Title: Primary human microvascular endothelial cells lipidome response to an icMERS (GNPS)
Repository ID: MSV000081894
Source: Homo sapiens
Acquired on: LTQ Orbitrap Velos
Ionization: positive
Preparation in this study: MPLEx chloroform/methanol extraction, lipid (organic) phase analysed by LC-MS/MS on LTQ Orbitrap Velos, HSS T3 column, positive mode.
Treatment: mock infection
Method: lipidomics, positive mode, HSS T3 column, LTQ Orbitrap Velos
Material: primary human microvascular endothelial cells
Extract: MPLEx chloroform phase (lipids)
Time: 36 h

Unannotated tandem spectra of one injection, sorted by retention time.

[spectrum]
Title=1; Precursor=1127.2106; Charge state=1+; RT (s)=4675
mass & INTENSITY \\
1053.402 & 4 \\
1074.329 & 14 \\
1092.271 & 100 \\
1109.526 & 14 \\
1110.373 & 49 \\

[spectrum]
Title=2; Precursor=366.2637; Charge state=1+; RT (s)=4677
mass & INTENSITY \\
95.054 & 7 \\
137.176 & 3 \\
179.208 & 10 \\
221.915 & 4 \\
261.323 & 3 \\
279.173 & 7 \\
281.338 & 5 \\
309.122 & 100 \\
310.285 & 22 \\
311.306 & 3 \\
330.268 & 9 \\
331.670 & 13 \\
340.291 & 43 \\
349.404 & 14 \\

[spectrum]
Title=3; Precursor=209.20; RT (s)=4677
mass & INTENSITY \\
149.021 & 100 \\
166.148 & 3 \\
167.035 & 50 \\
167.983 & 2 \\
191.035 & 74 \\

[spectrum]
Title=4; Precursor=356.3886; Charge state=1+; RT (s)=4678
mass & INTENSITY \\
338.413 & 100 \\
339.417 & 20 \\

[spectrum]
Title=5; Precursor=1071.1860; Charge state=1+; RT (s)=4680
mass & INTENSITY \\
272.342 & 5 \\
619.471 & 5 \\
642.785 & 6 \\
715.851 & 7 \\
743.849 & 4 \\
914.406 & 6 \\
950.171 & 7 \\
1013.359 & 8 \\
1035.319 & 10 \\
1036.183 & 9 \\
1052.362 & 19 \\
1053.330 & 64 \\
1054.173 & 100 \\
1062.301 & 5 \\

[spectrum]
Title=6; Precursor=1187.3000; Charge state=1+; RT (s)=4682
mass & INTENSITY \\
852.336 & 3 \\
938.436 & 5 \\
949.231 & 5 \\
1038.309 & 5 \\
1065.615 & 3 \\
1076.071 & 3 \\
1132.207 & 5 \\
1134.529 & 3 \\
1145.555 & 3 \\
1151.767 & 11 \\
1152.583 & 8 \\
1158.846 & 3 \\
1169.354 & 100 \\
1170.387 & 5 \\

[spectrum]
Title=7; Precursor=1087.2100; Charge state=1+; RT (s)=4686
mass & INTENSITY \\
362.255 & 9 \\
554.599 & 8 \\
649.349 & 8 \\
664.753 & 6 \\
703.716 & 10 \\
849.081 & 6 \\
971.922 & 7 \\
1016.369 & 8 \\
1026.850 & 7 \\
1031.124 & 10 \\
1051.651 & 16 \\
1057.839 & 11 \\
1069.315 & 79 \\
1070.213 & 100 \\

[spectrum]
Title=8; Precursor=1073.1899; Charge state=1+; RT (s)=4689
mass & INTENSITY \\
464.854 & 5 \\
624.783 & 11 \\
632.806 & 5 \\
674.994 & 6 \\
800.533 & 5 \\
814.360 & 9 \\
910.097 & 5 \\
992.321 & 5 \\
1012.076 & 5 \\
1013.789 & 7 \\
1035.799 & 5 \\
1054.356 & 15 \\
1055.269 & 34 \\
1056.315 & 100 \\

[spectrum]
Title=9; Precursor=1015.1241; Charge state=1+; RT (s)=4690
mass & INTENSITY \\
566.692 & 7 \\
603.742 & 7 \\
608.789 & 7 \\
635.564 & 8 \\
659.696 & 7 \\
660.837 & 9 \\
687.762 & 10 \\
715.932 & 10 \\
796.562 & 8 \\
979.997 & 8 \\
985.281 & 9 \\
987.040 & 8 \\
997.226 & 37 \\
998.183 & 100 \\

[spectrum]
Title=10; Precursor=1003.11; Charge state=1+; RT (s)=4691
mass & INTENSITY \\
282.225 & 9 \\
356.350 & 19 \\
492.468 & 8 \\
577.762 & 8 \\
665.265 & 8 \\
675.757 & 9 \\
703.784 & 9 \\
807.175 & 9 \\
910.098 & 9 \\
944.936 & 12 \\
968.362 & 10 \\
984.998 & 59 \\
985.973 & 100 \\
986.748 & 9 \\

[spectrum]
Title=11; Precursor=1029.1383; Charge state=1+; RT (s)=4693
mass & INTENSITY \\
197.210 & 3 \\
267.235 & 3 \\
281.293 & 3 \\
970.191 & 3 \\
983.465 & 2 \\
993.166 & 2 \\
994.072 & 2 \\
998.959 & 10 \\
1010.839 & 20 \\
1012.121 & 100 \\
1012.844 & 3 \\

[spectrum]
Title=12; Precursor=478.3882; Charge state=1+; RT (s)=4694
mass & INTENSITY \\
102.128 & 59 \\
103.131 & 14 \\
129.022 & 4 \\
151.078 & 5 \\
167.994 & 30 \\
255.745 & 4 \\
263.903 & 10 \\
304.904 & 22 \\
322.915 & 22 \\
334.835 & 4 \\
338.029 & 4 \\
360.839 & 34 \\
419.853 & 100 \\
475.402 & 4 \\

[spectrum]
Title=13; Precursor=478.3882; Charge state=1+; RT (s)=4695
mass & INTENSITY \\
138.097 & 7 \\
167.985 & 24 \\
221.268 & 9 \\
305.261 & 8 \\
309.246 & 14 \\
404.096 & 9 \\
418.316 & 20 \\
420.254 & 28 \\
433.324 & 20 \\
443.476 & 12 \\
446.267 & 16 \\
449.328 & 19 \\
460.398 & 100 \\
461.399 & 57 \\

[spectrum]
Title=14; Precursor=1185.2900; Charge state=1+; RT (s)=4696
mass & INTENSITY \\
592.882 & 13 \\
764.915 & 12 \\
887.302 & 12 \\
898.082 & 8 \\
907.052 & 13 \\
1014.008 & 12 \\
1105.284 & 8 \\
1126.206 & 9 \\
1132.470 & 27 \\
1149.393 & 18 \\
1150.476 & 41 \\
1153.645 & 14 \\
1167.431 & 64 \\
1168.438 & 100 \\

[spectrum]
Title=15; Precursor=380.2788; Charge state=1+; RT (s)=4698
mass & INTENSITY \\
213.141 & 18 \\
226.048 & 11 \\
245.022 & 10 \\
278.158 & 31 \\
319.676 & 20 \\
321.115 & 40 \\
322.285 & 10 \\
324.356 & 10 \\
334.204 & 8 \\
336.182 & 19 \\
345.259 & 7 \\
362.327 & 100 \\
363.341 & 38 \\
364.086 & 14 \\

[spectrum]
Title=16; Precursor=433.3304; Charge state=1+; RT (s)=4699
mass & INTENSITY \\
99.117 & 18 \\
127.114 & 68 \\
141.127 & 82 \\
149.094 & 25 \\
274.201 & 5 \\
275.222 & 100 \\
289.112 & 99 \\
293.181 & 32 \\
307.238 & 28 \\
320.994 & 5 \\
323.021 & 6 \\
375.380 & 2 \\
415.459 & 10 \\
416.333 & 7 \\

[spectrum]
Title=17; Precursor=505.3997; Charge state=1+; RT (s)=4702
mass & INTENSITY \\
123.098 & 10 \\
283.339 & 19 \\
364.341 & 11 \\
369.169 & 11 \\
393.342 & 18 \\
445.075 & 10 \\
446.726 & 10 \\
447.327 & 20 \\
470.344 & 10 \\
472.079 & 12 \\
487.564 & 100 \\
488.336 & 19 \\
497.566 & 16 \\
499.028 & 18 \\

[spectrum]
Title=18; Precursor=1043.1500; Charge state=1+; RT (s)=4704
mass & INTENSITY \\
576.956 & 7 \\
687.798 & 10 \\
716.137 & 8 \\
731.678 & 4 \\
808.696 & 5 \\
915.934 & 6 \\
928.095 & 6 \\
972.915 & 4 \\
979.110 & 6 \\
999.069 & 14 \\
1008.363 & 26 \\
1019.524 & 4 \\
1025.170 & 54 \\
1026.177 & 100 \\

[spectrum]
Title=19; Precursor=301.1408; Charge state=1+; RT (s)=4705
mass & INTENSITY \\
95.967 & 8 \\
103.136 & 8 \\
165.978 & 15 \\
240.232 & 70 \\
276.816 & 19 \\
277.826 & 25 \\
282.315 & 39 \\
294.825 & 12 \\
301.141 & 100 \\

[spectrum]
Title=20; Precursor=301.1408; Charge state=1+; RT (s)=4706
mass & INTENSITY \\
166.025 & 5 \\
171.093 & 5 \\
185.128 & 4 \\
195.181 & 7 \\
197.148 & 10 \\
216.112 & 6 \\
227.225 & 32 \\
240.246 & 89 \\
241.105 & 56 \\
255.271 & 10 \\
259.246 & 11 \\
271.166 & 8 \\
282.972 & 100 \\
284.025 & 24 \\

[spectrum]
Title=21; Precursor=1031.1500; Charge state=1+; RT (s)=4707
mass & INTENSITY \\
310.221 & 8 \\
352.240 & 6 \\
481.224 & 7 \\
520.481 & 6 \\
522.620 & 10 \\
666.943 & 6 \\
721.589 & 8 \\
876.005 & 11 \\
954.122 & 7 \\
996.104 & 7 \\
998.877 & 7 \\
1013.177 & 43 \\
1014.189 & 100 \\
1014.901 & 14 \\

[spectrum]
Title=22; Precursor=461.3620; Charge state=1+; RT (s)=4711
mass & INTENSITY \\
85.115 & 42 \\
99.136 & 46 \\
141.145 & 90 \\
149.038 & 10 \\
155.112 & 70 \\
167.105 & 7 \\
289.103 & 100 \\
300.914 & 2 \\
303.175 & 84 \\
307.278 & 53 \\
321.184 & 37 \\
443.353 & 9 \\
444.454 & 3 \\

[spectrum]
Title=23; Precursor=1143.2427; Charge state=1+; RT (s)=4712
mass & INTENSITY \\
1090.394 & 3 \\
1107.661 & 2 \\
1125.238 & 6 \\
1126.364 & 100 \\
1143.229 & 14 \\

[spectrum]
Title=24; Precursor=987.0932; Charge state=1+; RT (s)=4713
mass & INTENSITY \\
631.901 & 3 \\
632.820 & 4 \\
659.736 & 5 \\
664.817 & 2 \\
687.803 & 3 \\
734.756 & 2 \\
969.166 & 16 \\
970.177 & 100 \\

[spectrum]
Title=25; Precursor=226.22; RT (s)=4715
mass & INTENSITY \\
71.918 & 16 \\
127.164 & 13 \\
150.163 & 8 \\
152.186 & 15 \\
154.172 & 9 \\
155.176 & 12 \\
163.068 & 6 \\
166.162 & 64 \\
167.183 & 33 \\
168.199 & 16 \\
185.092 & 16 \\
194.115 & 6 \\
208.182 & 100 \\
209.248 & 47 \\

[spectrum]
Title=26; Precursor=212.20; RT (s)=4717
mass & INTENSITY \\
72.107 & 100 \\
86.004 & 29 \\
123.106 & 9 \\
124.050 & 7 \\
136.064 & 9 \\
141.109 & 40 \\
152.073 & 21 \\
153.156 & 12 \\
166.167 & 33 \\
170.187 & 15 \\
171.048 & 8 \\
177.035 & 7 \\
193.970 & 35 \\
195.178 & 16 \\

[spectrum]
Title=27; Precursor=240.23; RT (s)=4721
mass & INTENSITY \\
72.066 & 69 \\
133.125 & 17 \\
141.127 & 16 \\
154.202 & 40 \\
155.161 & 14 \\
181.135 & 87 \\
182.036 & 98 \\
194.231 & 100 \\
204.175 & 6 \\
205.211 & 18 \\
212.118 & 7 \\
222.139 & 77 \\
223.208 & 49 \\
224.257 & 8 \\

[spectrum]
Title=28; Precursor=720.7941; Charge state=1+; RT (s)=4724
mass & INTENSITY \\
184.084 & 3 \\
338.384 & 36 \\
339.417 & 6 \\
352.413 & 5 \\
356.430 & 13 \\
566.729 & 100 \\
567.448 & 3 \\
576.820 & 3 \\
594.762 & 26 \\
595.604 & 3 \\
632.774 & 28 \\
633.917 & 10 \\
650.898 & 3 \\
703.701 & 3 \\

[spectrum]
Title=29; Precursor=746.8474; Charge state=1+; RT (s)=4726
mass & INTENSITY \\
746.465 & 1 \\
746.583 & 1 \\
746.848 & 100 \\
747.113 & 1 \\
747.174 & 1 \\

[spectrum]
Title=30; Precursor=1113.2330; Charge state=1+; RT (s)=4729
mass & INTENSITY \\
253.288 & 8 \\
323.034 & 7 \\
813.667 & 6 \\
859.757 & 7 \\
860.847 & 8 \\
923.048 & 7 \\
992.162 & 8 \\
1049.233 & 7 \\
1053.925 & 11 \\
1055.462 & 17 \\
1076.263 & 12 \\
1078.129 & 20 \\
1095.494 & 83 \\
1096.415 & 100 \\

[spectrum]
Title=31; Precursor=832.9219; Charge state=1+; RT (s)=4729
mass & INTENSITY \\
125.000 & 2 \\
184.074 & 100 \\
282.316 & 3 \\
300.326 & 59 \\
328.358 & 2 \\
338.379 & 33 \\
832.922 & 25 \\

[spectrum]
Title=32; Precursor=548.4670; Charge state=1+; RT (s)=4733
mass & INTENSITY \\
154.091 & 7 \\
179.149 & 12 \\
299.273 & 7 \\
348.220 & 12 \\
418.412 & 10 \\
434.232 & 9 \\
442.353 & 6 \\
475.510 & 21 \\
489.455 & 8 \\
490.404 & 54 \\
513.474 & 6 \\
530.534 & 100 \\
531.479 & 76 \\
540.395 & 16 \\

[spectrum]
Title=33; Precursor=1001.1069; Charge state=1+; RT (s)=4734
mass & INTENSITY \\
603.615 & 4 \\
636.675 & 8 \\
699.500 & 6 \\
739.425 & 4 \\
814.567 & 4 \\
857.803 & 6 \\
887.008 & 4 \\
929.241 & 6 \\
943.054 & 5 \\
956.267 & 7 \\
971.263 & 4 \\
983.209 & 60 \\
984.162 & 100 \\
984.833 & 10 \\

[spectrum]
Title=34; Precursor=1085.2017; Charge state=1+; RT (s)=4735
mass & INTENSITY \\
465.504 & 3 \\
700.100 & 5 \\
704.670 & 3 \\
829.680 & 3 \\
831.809 & 5 \\
832.901 & 5 \\
956.494 & 6 \\
972.074 & 5 \\
1025.165 & 7 \\
1048.900 & 5 \\
1050.268 & 20 \\
1055.351 & 4 \\
1067.345 & 48 \\
1068.310 & 100 \\

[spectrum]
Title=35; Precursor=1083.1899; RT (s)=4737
mass & INTENSITY \\
617.976 & 4 \\
754.009 & 5 \\
831.666 & 4 \\
943.082 & 7 \\
954.434 & 3 \\
962.343 & 4 \\
985.280 & 5 \\
999.151 & 3 \\
1041.332 & 4 \\
1047.218 & 6 \\
1048.320 & 14 \\
1065.261 & 45 \\
1066.267 & 100 \\
1081.646 & 4 \\

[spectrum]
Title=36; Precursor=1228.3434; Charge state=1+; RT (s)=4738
mass & INTENSITY \\
526.683 & 5 \\
819.362 & 5 \\
850.871 & 9 \\
864.190 & 6 \\
1062.287 & 5 \\
1118.252 & 5 \\
1145.319 & 6 \\
1174.400 & 21 \\
1185.539 & 4 \\
1193.337 & 11 \\
1194.536 & 11 \\
1210.108 & 4 \\
1211.405 & 100 \\
1212.391 & 20 \\

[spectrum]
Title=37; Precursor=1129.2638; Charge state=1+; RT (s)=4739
mass & INTENSITY \\
328.280 & 14 \\
535.589 & 16 \\
681.936 & 8 \\
901.333 & 14 \\
975.669 & 14 \\
1025.636 & 8 \\
1059.207 & 8 \\
1066.520 & 8 \\
1087.295 & 9 \\
1089.301 & 12 \\
1093.165 & 10 \\
1094.450 & 66 \\
1111.348 & 65 \\
1112.483 & 100 \\

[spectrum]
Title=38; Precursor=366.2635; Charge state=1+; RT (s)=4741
mass & INTENSITY \\
166.110 & 3 \\
175.173 & 7 \\
177.113 & 10 \\
222.075 & 4 \\
236.254 & 4 \\
238.274 & 5 \\
241.269 & 4 \\
267.067 & 5 \\
279.226 & 13 \\
305.818 & 11 \\
309.066 & 100 \\
322.357 & 10 \\
330.095 & 7 \\
340.161 & 42 \\

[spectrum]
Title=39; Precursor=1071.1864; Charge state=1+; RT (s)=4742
mass & INTENSITY \\
211.258 & 3 \\
225.157 & 2 \\
238.999 & 4 \\
267.211 & 2 \\
281.154 & 3 \\
407.406 & 2 \\
656.813 & 2 \\
880.196 & 2 \\
908.525 & 3 \\
950.240 & 2 \\
1041.507 & 3 \\
1052.480 & 7 \\
1053.343 & 54 \\
1054.252 & 100 \\

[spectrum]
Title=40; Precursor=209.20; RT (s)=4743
mass & INTENSITY \\
149.044 & 100 \\
167.046 & 51 \\
191.081 & 89 \\

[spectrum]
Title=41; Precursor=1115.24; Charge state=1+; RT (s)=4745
mass & INTENSITY \\
402.346 & 5 \\
478.494 & 7 \\
608.878 & 6 \\
684.749 & 7 \\
709.535 & 5 \\
863.588 & 19 \\
961.255 & 6 \\
1029.318 & 5 \\
1052.479 & 5 \\
1080.443 & 6 \\
1081.408 & 6 \\
1096.713 & 33 \\
1097.796 & 53 \\
1098.444 & 100 \\

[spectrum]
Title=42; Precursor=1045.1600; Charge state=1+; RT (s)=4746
mass & INTENSITY \\
421.468 & 9 \\
452.905 & 11 \\
549.642 & 12 \\
594.116 & 9 \\
811.633 & 10 \\
838.216 & 12 \\
846.788 & 15 \\
890.293 & 17 \\
905.278 & 19 \\
962.213 & 10 \\
999.170 & 14 \\
1010.255 & 23 \\
1027.277 & 68 \\
1028.268 & 100 \\

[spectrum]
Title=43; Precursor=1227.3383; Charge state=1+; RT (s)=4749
mass & INTENSITY \\
943.948 & 7 \\
972.854 & 6 \\
1060.585 & 12 \\
1081.039 & 9 \\
1125.021 & 6 \\
1151.471 & 9 \\
1163.343 & 7 \\
1164.246 & 8 \\
1171.407 & 8 \\
1174.592 & 31 \\
1192.500 & 44 \\
1209.493 & 33 \\
1210.492 & 100 \\
1224.364 & 7 \\

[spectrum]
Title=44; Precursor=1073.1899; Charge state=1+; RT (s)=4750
mass & INTENSITY \\
227.230 & 5 \\
356.328 & 16 \\
431.517 & 6 \\
545.272 & 6 \\
566.818 & 5 \\
666.743 & 5 \\
867.011 & 5 \\
969.021 & 7 \\
981.655 & 14 \\
995.048 & 21 \\
996.203 & 7 \\
999.147 & 7 \\
1055.419 & 100 \\
1056.283 & 68 \\

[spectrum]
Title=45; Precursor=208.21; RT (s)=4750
mass & INTENSITY \\
100.112 & 1 \\
132.140 & 1 \\
206.189 & 1 \\
208.206 & 100 \\

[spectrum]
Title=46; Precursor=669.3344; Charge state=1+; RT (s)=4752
mass & INTENSITY \\
277.342 & 11 \\
295.300 & 99 \\
311.359 & 8 \\
340.076 & 24 \\
490.904 & 5 \\
550.856 & 16 \\
552.686 & 70 \\
566.923 & 6 \\
605.453 & 4 \\
611.522 & 6 \\
613.654 & 4 \\
650.914 & 15 \\
652.136 & 100 \\
660.217 & 10 \\

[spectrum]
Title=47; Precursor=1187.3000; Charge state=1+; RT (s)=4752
mass & INTENSITY \\
100.060 & 11 \\
164.843 & 11 \\
173.097 & 33 \\
201.128 & 100 \\
202.132 & 18 \\
290.110 & 9 \\
357.222 & 10 \\
470.699 & 12 \\
599.869 & 11 \\
721.817 & 12 \\
1133.420 & 12 \\

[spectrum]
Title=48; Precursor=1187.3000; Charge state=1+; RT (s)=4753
mass & INTENSITY \\
583.544 & 2 \\
1111.575 & 4 \\
1139.451 & 3 \\
1152.379 & 4 \\
1170.369 & 100 \\

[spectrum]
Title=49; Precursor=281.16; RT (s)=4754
mass & INTENSITY \\
95.085 & 16 \\
117.066 & 13 \\
149.023 & 76 \\
150.026 & 100 \\
151.028 & 92 \\
154.128 & 12 \\
159.055 & 14 \\
229.804 & 12 \\
241.988 & 27 \\
264.242 & 19 \\

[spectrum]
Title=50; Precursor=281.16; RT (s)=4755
mass & INTENSITY \\
149.108 & 11 \\
150.082 & 13 \\
151.102 & 18 \\
205.106 & 20 \\
206.131 & 48 \\
207.096 & 100 \\
221.206 & 3 \\
245.265 & 2 \\
263.276 & 19 \\

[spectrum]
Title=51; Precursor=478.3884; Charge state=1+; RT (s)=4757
mass & INTENSITY \\
102.128 & 47 \\
103.131 & 13 \\
139.863 & 3 \\
167.993 & 21 \\
198.057 & 3 \\
245.931 & 3 \\
263.901 & 8 \\
304.904 & 20 \\
322.916 & 23 \\
351.391 & 3 \\
360.839 & 37 \\
393.284 & 4 \\
418.856 & 6 \\
419.853 & 100 \\

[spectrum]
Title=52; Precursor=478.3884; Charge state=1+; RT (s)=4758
mass & INTENSITY \\
168.010 & 14 \\
258.864 & 5 \\
341.419 & 6 \\
348.252 & 6 \\
366.285 & 4 \\
381.365 & 6 \\
417.396 & 7 \\
418.222 & 11 \\
419.268 & 21 \\
420.013 & 24 \\
421.375 & 7 \\
450.313 & 6 \\
460.495 & 100 \\
461.424 & 44 \\

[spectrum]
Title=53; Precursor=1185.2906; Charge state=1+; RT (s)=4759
mass & INTENSITY \\
1126.057 & 2 \\
1132.432 & 3 \\
1168.259 & 100 \\

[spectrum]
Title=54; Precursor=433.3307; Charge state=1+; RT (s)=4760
mass & INTENSITY \\
85.104 & 51 \\
127.137 & 57 \\
141.107 & 76 \\
149.027 & 19 \\
275.181 & 83 \\
289.094 & 100 \\
293.188 & 29 \\
307.263 & 27 \\
321.061 & 7 \\
322.994 & 2 \\
374.674 & 3 \\
415.411 & 6 \\
416.441 & 6 \\

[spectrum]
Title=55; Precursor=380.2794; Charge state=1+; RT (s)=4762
mass & INTENSITY \\
182.130 & 18 \\
212.177 & 13 \\
213.123 & 14 \\
217.033 & 12 \\
265.143 & 14 \\
282.204 & 11 \\
288.116 & 17 \\
320.229 & 36 \\
327.393 & 13 \\
338.161 & 22 \\
344.371 & 17 \\
345.291 & 14 \\
362.338 & 100 \\
363.245 & 63 \\

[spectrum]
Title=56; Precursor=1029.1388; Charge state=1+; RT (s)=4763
mass & INTENSITY \\
536.750 & 3 \\
629.000 & 4 \\
664.835 & 3 \\
772.930 & 4 \\
775.821 & 3 \\
928.353 & 3 \\
1010.643 & 3 \\
1011.244 & 16 \\
1012.219 & 100 \\

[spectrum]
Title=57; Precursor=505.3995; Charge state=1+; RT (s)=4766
mass & INTENSITY \\
225.207 & 8 \\
281.104 & 9 \\
371.173 & 8 \\
410.718 & 9 \\
443.428 & 8 \\
445.033 & 14 \\
447.368 & 35 \\
459.452 & 10 \\
470.157 & 7 \\
477.668 & 10 \\
487.499 & 100 \\
488.342 & 31 \\
489.127 & 9 \\
496.920 & 21 \\

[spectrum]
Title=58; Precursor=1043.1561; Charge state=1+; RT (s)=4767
mass & INTENSITY \\
338.917 & 3 \\
448.857 & 2 \\
687.732 & 4 \\
715.613 & 6 \\
743.874 & 6 \\
757.870 & 6 \\
812.334 & 5 \\
829.440 & 3 \\
931.272 & 5 \\
988.021 & 3 \\
997.343 & 7 \\
1013.483 & 6 \\
1025.381 & 49 \\
1026.261 & 100 \\

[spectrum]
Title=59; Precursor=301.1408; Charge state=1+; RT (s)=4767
mass & INTENSITY \\
181.792 & 1 \\
185.205 & 1 \\
225.900 & 1 \\
232.767 & 1 \\
240.233 & 10 \\
276.819 & 3 \\
277.315 & 1 \\
277.827 & 4 \\
282.316 & 4 \\
294.831 & 2 \\
296.112 & 1 \\
297.317 & 1 \\
301.141 & 100 \\

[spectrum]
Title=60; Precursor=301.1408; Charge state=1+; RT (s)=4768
mass & INTENSITY \\
133.083 & 21 \\
135.122 & 6 \\
139.154 & 9 \\
167.201 & 11 \\
169.161 & 5 \\
183.086 & 6 \\
230.189 & 7 \\
240.266 & 51 \\
241.186 & 12 \\
258.250 & 8 \\
265.216 & 4 \\
266.138 & 3 \\
283.280 & 100 \\
284.270 & 44 \\

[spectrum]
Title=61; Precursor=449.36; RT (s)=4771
mass & INTENSITY \\
85.096 & 37 \\
141.038 & 100 \\
142.131 & 55 \\
149.068 & 5 \\
150.134 & 7 \\
289.181 & 38 \\
290.232 & 69 \\
291.237 & 92 \\
307.296 & 12 \\
308.290 & 30 \\
309.275 & 35 \\
393.205 & 7 \\
431.461 & 13 \\
432.226 & 5 \\

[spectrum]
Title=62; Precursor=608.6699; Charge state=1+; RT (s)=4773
mass & INTENSITY \\
296.352 & 22 \\
352.424 & 29 \\
590.760 & 100 \\
591.771 & 55 \\

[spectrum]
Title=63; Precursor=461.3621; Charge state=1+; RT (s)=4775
mass & INTENSITY \\
83.033 & 9 \\
85.076 & 46 \\
99.120 & 49 \\
141.102 & 78 \\
148.941 & 13 \\
155.193 & 60 \\
167.024 & 2 \\
289.101 & 100 \\
302.144 & 7 \\
303.191 & 92 \\
307.129 & 46 \\
321.162 & 31 \\
403.286 & 4 \\
443.450 & 6 \\

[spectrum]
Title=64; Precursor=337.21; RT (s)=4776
mass & INTENSITY \\
137.086 & 14 \\
151.069 & 8 \\
177.078 & 9 \\
181.186 & 9 \\
193.181 & 28 \\
223.199 & 7 \\
237.245 & 12 \\
238.154 & 49 \\
249.237 & 12 \\
250.197 & 10 \\
295.097 & 27 \\
319.315 & 100 \\
320.262 & 42 \\
328.932 & 24 \\

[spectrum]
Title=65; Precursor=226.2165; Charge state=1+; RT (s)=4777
mass & INTENSITY \\
57.915 & 10 \\
72.105 & 21 \\
141.144 & 16 \\
153.167 & 4 \\
166.150 & 47 \\
167.175 & 18 \\
180.220 & 100 \\
184.003 & 15 \\
185.054 & 19 \\
186.082 & 6 \\
192.225 & 8 \\
193.197 & 14 \\
208.250 & 65 \\
209.238 & 43 \\

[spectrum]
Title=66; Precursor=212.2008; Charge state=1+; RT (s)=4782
mass & INTENSITY \\
122.148 & 14 \\
124.141 & 5 \\
127.171 & 17 \\
136.102 & 13 \\
137.090 & 11 \\
141.152 & 100 \\
152.107 & 73 \\
169.092 & 13 \\
170.177 & 26 \\
178.232 & 8 \\
179.215 & 15 \\
180.206 & 18 \\
184.953 & 5 \\
195.220 & 84 \\

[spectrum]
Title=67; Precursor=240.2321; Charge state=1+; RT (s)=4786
mass & INTENSITY \\
123.120 & 8 \\
135.128 & 5 \\
136.154 & 24 \\
143.122 & 4 \\
180.101 & 73 \\
181.188 & 100 \\
182.026 & 94 \\
195.168 & 10 \\
196.224 & 7 \\
198.217 & 11 \\
204.180 & 4 \\
212.208 & 16 \\
222.128 & 73 \\
223.176 & 52 \\

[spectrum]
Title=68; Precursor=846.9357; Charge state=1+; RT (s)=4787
mass & INTENSITY \\
184.074 & 10 \\
338.379 & 4 \\
356.389 & 100 \\
590.661 & 2 \\
846.937 & 50 \\

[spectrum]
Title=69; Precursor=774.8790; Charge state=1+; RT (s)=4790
mass & INTENSITY \\
774.546 & 1 \\
774.880 & 100 \\
775.098 & 1 \\
775.163 & 1 \\
775.224 & 1 \\
775.292 & 1 \\
775.358 & 1 \\

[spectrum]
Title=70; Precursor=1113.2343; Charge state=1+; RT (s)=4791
mass & INTENSITY \\
281.246 & 3 \\
300.252 & 4 \\
309.706 & 3 \\
321.382 & 3 \\
407.356 & 3 \\
474.070 & 4 \\
828.726 & 6 \\
964.074 & 4 \\
992.258 & 4 \\
1078.187 & 12 \\
1094.720 & 23 \\
1095.630 & 48 \\
1096.314 & 100 \\
1096.949 & 5 \\

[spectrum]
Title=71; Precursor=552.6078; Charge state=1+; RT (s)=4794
mass & INTENSITY \\
270.339 & 4 \\
296.367 & 58 \\
297.352 & 15 \\
300.372 & 7 \\
496.389 & 4 \\
534.711 & 100 \\
535.704 & 47 \\

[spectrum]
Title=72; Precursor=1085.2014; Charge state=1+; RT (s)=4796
mass & INTENSITY \\
239.145 & 4 \\
409.413 & 3 \\
467.405 & 4 \\
468.409 & 4 \\
768.021 & 3 \\
791.122 & 3 \\
832.574 & 4 \\
851.397 & 7 \\
902.933 & 3 \\
958.855 & 4 \\
1009.517 & 5 \\
1027.565 & 3 \\
1067.312 & 45 \\
1068.228 & 100 \\

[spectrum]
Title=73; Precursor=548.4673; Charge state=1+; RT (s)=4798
mass & INTENSITY \\
179.955 & 9 \\
199.142 & 7 \\
277.207 & 10 \\
282.332 & 8 \\
298.043 & 7 \\
313.278 & 8 \\
475.402 & 12 \\
489.735 & 19 \\
490.451 & 65 \\
491.424 & 12 \\
512.371 & 8 \\
530.539 & 100 \\
531.462 & 69 \\
532.093 & 7 \\

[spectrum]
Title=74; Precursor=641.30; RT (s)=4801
mass & INTENSITY \\
193.227 & 3 \\
283.296 & 7 \\
340.110 & 20 \\
350.418 & 3 \\
385.421 & 4 \\
483.051 & 4 \\
524.652 & 6 \\
583.599 & 3 \\
585.428 & 5 \\
606.550 & 4 \\
609.530 & 3 \\
622.841 & 6 \\
624.175 & 100 \\
624.924 & 3 \\

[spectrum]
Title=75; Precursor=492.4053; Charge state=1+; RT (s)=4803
mass & INTENSITY \\
168.063 & 10 \\
230.108 & 10 \\
331.357 & 12 \\
351.351 & 15 \\
362.200 & 13 \\
432.407 & 13 \\
434.309 & 24 \\
436.414 & 12 \\
446.135 & 13 \\
447.318 & 40 \\
449.203 & 17 \\
457.408 & 19 \\
474.449 & 100 \\
475.656 & 24 \\

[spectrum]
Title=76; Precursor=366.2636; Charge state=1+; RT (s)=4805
mass & INTENSITY \\
88.060 & 8 \\
123.074 & 5 \\
191.197 & 5 \\
192.100 & 5 \\
207.004 & 6 \\
217.263 & 7 \\
307.071 & 5 \\
308.970 & 100 \\
332.273 & 5 \\
337.354 & 6 \\
339.385 & 11 \\
340.215 & 43 \\
346.160 & 5 \\
348.420 & 23 \\

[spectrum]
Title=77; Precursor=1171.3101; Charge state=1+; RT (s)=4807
mass & INTENSITY \\
576.650 & 17 \\
819.048 & 27 \\
857.885 & 52 \\
863.759 & 30 \\
873.067 & 34 \\
919.719 & 100 \\
1040.980 & 53 \\
1081.424 & 44 \\
1124.931 & 17 \\
1132.311 & 21 \\
1133.228 & 25 \\
1136.196 & 53 \\
1153.453 & 84 \\
1154.450 & 78 \\

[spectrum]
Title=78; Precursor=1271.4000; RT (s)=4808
mass & INTENSITY \\
506.608 & 4 \\
694.743 & 5 \\
807.869 & 3 \\
923.342 & 5 \\
1035.326 & 7 \\
1161.723 & 3 \\
1175.473 & 4 \\
1195.495 & 5 \\
1216.186 & 6 \\
1218.588 & 4 \\
1236.091 & 18 \\
1253.406 & 100 \\
1254.462 & 44 \\
1269.299 & 10 \\

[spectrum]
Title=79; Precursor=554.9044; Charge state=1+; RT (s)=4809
mass & INTENSITY \\
107.007 & 4 \\
120.960 & 4 \\
278.241 & 5 \\
296.331 & 41 \\
297.335 & 100 \\
298.338 & 67 \\
301.330 & 6 \\
302.332 & 5 \\
353.260 & 4 \\
380.024 & 4 \\
419.851 & 4 \\
519.678 & 4 \\
519.947 & 4 \\
536.604 & 47 \\

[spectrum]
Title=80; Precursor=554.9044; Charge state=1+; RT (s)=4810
mass & INTENSITY \\
309.292 & 2 \\
353.325 & 3 \\
387.359 & 2 \\
461.674 & 3 \\
467.818 & 2 \\
495.913 & 2 \\
497.420 & 4 \\
532.609 & 2 \\
536.579 & 34 \\
537.757 & 100 \\
538.437 & 4 \\

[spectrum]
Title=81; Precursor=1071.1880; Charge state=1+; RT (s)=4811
mass & INTENSITY \\
211.193 & 3 \\
539.975 & 3 \\
664.775 & 2 \\
716.001 & 2 \\
743.849 & 2 \\
880.670 & 3 \\
935.157 & 2 \\
1018.291 & 3 \\
1035.898 & 4 \\
1036.533 & 6 \\
1037.325 & 2 \\
1053.505 & 44 \\
1054.322 & 100 \\
1055.048 & 2 \\

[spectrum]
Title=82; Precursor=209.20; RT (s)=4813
mass & INTENSITY \\
149.058 & 100 \\
167.028 & 52 \\
190.244 & 5 \\
191.073 & 78 \\

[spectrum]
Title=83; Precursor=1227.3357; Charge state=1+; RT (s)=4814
mass & INTENSITY \\
1210.796 & 18 \\
1211.530 & 100 \\

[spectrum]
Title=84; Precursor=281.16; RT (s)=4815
mass & INTENSITY \\
149.115 & 14 \\
150.103 & 10 \\
151.130 & 14 \\
182.171 & 6 \\
197.213 & 3 \\
205.155 & 10 \\
206.087 & 39 \\
207.192 & 100 \\
221.192 & 3 \\
263.219 & 10 \\
264.229 & 5 \\

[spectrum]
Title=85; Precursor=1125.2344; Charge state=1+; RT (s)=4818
mass & INTENSITY \\
589.630 & 8 \\
632.849 & 5 \\
923.123 & 8 \\
940.180 & 4 \\
980.795 & 4 \\
985.385 & 8 \\
1038.576 & 5 \\
1065.316 & 4 \\
1067.545 & 8 \\
1083.507 & 7 \\
1089.215 & 12 \\
1090.502 & 25 \\
1107.475 & 53 \\
1108.414 & 100 \\

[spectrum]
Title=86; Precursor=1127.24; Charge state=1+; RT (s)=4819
mass & INTENSITY \\
256.098 & 6 \\
326.306 & 5 \\
332.281 & 5 \\
652.285 & 6 \\
951.776 & 6 \\
1040.440 & 5 \\
1067.159 & 10 \\
1081.098 & 6 \\
1083.347 & 7 \\
1091.466 & 9 \\
1092.174 & 12 \\
1108.421 & 10 \\
1109.266 & 44 \\
1110.169 & 100 \\

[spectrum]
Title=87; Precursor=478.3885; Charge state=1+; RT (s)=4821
mass & INTENSITY \\
102.128 & 26 \\
103.131 & 7 \\
167.993 & 15 \\
263.903 & 6 \\
304.904 & 22 \\
322.915 & 27 \\
332.329 & 3 \\
354.868 & 2 \\
360.840 & 32 \\
382.116 & 3 \\
418.861 & 4 \\
419.853 & 100 \\
447.776 & 3 \\
458.243 & 2 \\

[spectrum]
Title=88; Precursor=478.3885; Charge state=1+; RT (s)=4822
mass & INTENSITY \\
168.089 & 13 \\
193.244 & 7 \\
295.173 & 8 \\
309.247 & 9 \\
321.359 & 7 \\
361.100 & 10 \\
391.248 & 8 \\
420.357 & 6 \\
421.410 & 23 \\
433.380 & 15 \\
436.840 & 12 \\
448.867 & 6 \\
460.529 & 100 \\
461.341 & 44 \\

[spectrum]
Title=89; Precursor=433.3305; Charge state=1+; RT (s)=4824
mass & INTENSITY \\
85.109 & 42 \\
99.105 & 24 \\
127.102 & 74 \\
141.117 & 77 \\
148.962 & 25 \\
167.128 & 3 \\
275.232 & 100 \\
289.109 & 95 \\
293.161 & 26 \\
307.293 & 24 \\
320.932 & 2 \\
322.905 & 5 \\
415.393 & 8 \\
416.278 & 3 \\

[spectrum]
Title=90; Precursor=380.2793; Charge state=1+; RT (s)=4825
mass & INTENSITY \\
119.997 & 13 \\
211.234 & 21 \\
249.251 & 12 \\
269.243 & 12 \\
281.311 & 17 \\
292.177 & 15 \\
299.280 & 17 \\
319.161 & 10 \\
320.247 & 27 \\
322.323 & 17 \\
344.416 & 12 \\
345.154 & 18 \\
362.307 & 83 \\
363.273 & 100 \\

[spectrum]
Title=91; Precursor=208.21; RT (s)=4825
mass & INTENSITY \\
100.112 & 1 \\
208.206 & 100 \\
